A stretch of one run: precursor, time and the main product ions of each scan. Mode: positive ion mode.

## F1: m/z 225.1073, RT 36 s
mz: 85.063, 103.042, 152.055, 163.101, 178.088, 180.037, 181.047, 209.109, 215.129, 225.108
intensity: 10, 9, 12, 15, 12, 11, 14, 14, 11, 100

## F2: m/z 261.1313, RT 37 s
mz: 81.072, 144.074, 147.050, 153.055, 167.068, 175.029, 207.098, 209.068, 211.114, 261.130
intensity: 13, 9, 10, 8, 9, 9, 9, 12, 9, 100

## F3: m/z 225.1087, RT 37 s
mz: 79.044, 95.062, 109.067, 127.075, 166.092, 180.072, 183.784, 207.865, 216.049, 225.109
intensity: 9, 8, 8, 11, 8, 9, 10, 8, 9, 100

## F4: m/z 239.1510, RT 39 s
mz: 89.060, 95.083, 108.034, 126.046, 133.088, 138.050, 151.093, 182.990, 184.207, 239.152
intensity: 100, 44, 49, 51, 100, 44, 44, 44, 59, 84

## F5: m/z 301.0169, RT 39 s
mz: 184.071, 185.083, 186.090, 204.030, 221.057, 222.057, 223.056, 255.044, 299.145, 301.016
intensity: 6, 18, 27, 8, 100, 14, 8, 6, 7, 8

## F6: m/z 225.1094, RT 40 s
mz: 95.012, 116.070, 147.068, 148.041, 165.094, 178.084, 181.007, 206.077, 207.101, 225.111
intensity: 8, 6, 9, 6, 8, 11, 7, 6, 13, 100

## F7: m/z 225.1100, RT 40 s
mz: 109.068, 137.017, 138.064, 150.065, 164.009, 165.021, 169.053, 203.070, 216.046, 225.110
intensity: 4, 5, 4, 5, 4, 5, 4, 8, 5, 100

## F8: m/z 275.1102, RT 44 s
mz: 109.102, 137.072, 145.068, 181.087, 221.112, 222.035, 223.048, 233.084, 256.097, 275.111
intensity: 8, 10, 8, 10, 9, 8, 9, 8, 9, 100

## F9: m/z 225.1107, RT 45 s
mz: 89.951, 137.020, 143.998, 144.083, 155.029, 169.060, 189.048, 196.035, 208.103, 225.109
intensity: 14, 14, 10, 9, 12, 10, 10, 10, 13, 100

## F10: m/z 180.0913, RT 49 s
mz: 95.038, 115.047, 125.093, 151.040, 151.064, 162.046, 171.085, 172.843, 178.118, 180.089
intensity: 8, 8, 15, 9, 10, 11, 100, 9, 8, 81

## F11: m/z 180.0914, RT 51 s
mz: 118.043, 123.044, 124.050, 125.095, 151.038, 162.081, 168.034, 171.088, 174.049, 180.091
intensity: 10, 10, 10, 13, 8, 9, 7, 100, 7, 92

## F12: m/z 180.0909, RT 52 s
mz: 107.089, 118.047, 125.096, 127.049, 139.008, 144.085, 162.081, 171.085, 174.045, 180.092
intensity: 13, 7, 11, 8, 7, 8, 10, 100, 6, 49

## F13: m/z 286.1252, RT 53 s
mz: 124.037, 171.083, 180.092, 183.095, 206.069, 207.076, 214.065, 215.073, 217.076, 245.052
intensity: 19, 21, 50, 13, 100, 26, 21, 24, 29, 17

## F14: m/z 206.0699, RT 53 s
mz: 118.062, 139.055, 142.051, 146.060, 149.095, 159.101, 170.061, 188.070, 191.064, 206.073
intensity: 12, 7, 7, 27, 8, 9, 8, 100, 9, 31

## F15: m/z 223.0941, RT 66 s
mz: 116.026, 159.079, 162.090, 163.038, 163.075, 165.092, 178.082, 187.055, 192.090, 223.097
intensity: 8, 8, 9, 9, 9, 10, 12, 8, 9, 100

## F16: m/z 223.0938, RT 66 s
mz: 123.078, 151.084, 177.056, 179.071, 189.090, 190.966, 194.090, 203.162, 209.013, 223.095
intensity: 8, 8, 12, 9, 14, 7, 9, 7, 9, 100

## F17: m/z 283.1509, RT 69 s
mz: 128.021, 128.157, 147.004, 182.160, 198.070, 204.089, 207.031, 243.817, 259.045, 283.149
intensity: 9, 11, 7, 8, 10, 12, 9, 10, 13, 100

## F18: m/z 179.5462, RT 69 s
mz: 93.035, 99.045, 99.071, 116.993, 118.949, 121.065, 124.052, 147.052, 151.034, 171.093
intensity: 59, 100, 74, 82, 88, 65, 59, 56, 94, 91

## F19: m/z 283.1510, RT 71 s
mz: 153.052, 165.119, 201.125, 205.060, 221.099, 237.210, 265.145, 281.074, 281.137, 283.155
intensity: 9, 8, 9, 7, 9, 9, 10, 10, 7, 100

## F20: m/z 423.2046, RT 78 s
mz: 139.039, 223.094, 224.102, 225.111, 225.151, 226.113, 252.129, 273.036, 291.084, 292.087
intensity: 20, 100, 15, 77, 4, 6, 4, 4, 20, 4

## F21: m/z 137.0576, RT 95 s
mz: 94.042, 118.921, 121.074, 122.037, 126.023, 137.059
intensity: 4, 4, 5, 26, 8, 100

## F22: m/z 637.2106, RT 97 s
mz: 123.044, 139.040, 161.029, 185.083, 189.050, 202.068, 273.082, 291.085, 292.091, 344.122
intensity: 24, 56, 11, 15, 14, 12, 10, 100, 38, 15

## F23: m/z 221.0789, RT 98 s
mz: 85.064, 89.063, 113.985, 152.062, 167.070, 176.047, 185.074, 186.088, 189.086, 221.076
intensity: 9, 10, 10, 18, 14, 9, 13, 10, 11, 100

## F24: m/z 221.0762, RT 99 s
mz: 98.976, 149.008, 166.028, 166.057, 168.133, 174.042, 183.046, 184.107, 189.100, 221.079
intensity: 10, 11, 10, 12, 12, 12, 10, 10, 9, 100

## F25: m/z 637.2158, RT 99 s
mz: 139.038, 165.058, 199.022, 207.067, 291.088, 292.086, 293.132, 339.098, 357.118, 474.272
intensity: 33, 7, 6, 10, 100, 31, 7, 5, 9, 5

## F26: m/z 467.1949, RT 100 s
mz: 185.083, 235.092, 239.022, 256.088, 265.103, 267.117, 281.103, 358.704, 449.176, 467.189
intensity: 16, 30, 13, 12, 15, 29, 11, 13, 13, 100

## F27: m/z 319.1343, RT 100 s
mz: 161.056, 208.073, 223.132, 245.037, 247.086, 251.050, 261.142, 274.097, 275.084, 319.138
intensity: 8, 7, 6, 7, 9, 7, 15, 7, 6, 100

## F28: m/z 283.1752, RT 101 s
mz: 89.060, 90.063, 133.087, 134.092, 139.112, 161.058, 177.115, 195.121, 239.148, 265.144
intensity: 96, 7, 100, 6, 5, 6, 42, 10, 12, 7

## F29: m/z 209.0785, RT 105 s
mz: 81.070, 85.065, 138.058, 146.972, 151.038, 153.098, 163.072, 169.124, 174.992, 209.076
intensity: 6, 6, 5, 6, 6, 10, 7, 9, 5, 100

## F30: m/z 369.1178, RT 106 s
mz: 135.021, 137.061, 167.069, 185.075, 190.056, 209.079, 209.112, 211.039, 356.849, 369.117
intensity: 5, 9, 6, 8, 6, 10, 6, 5, 5, 100
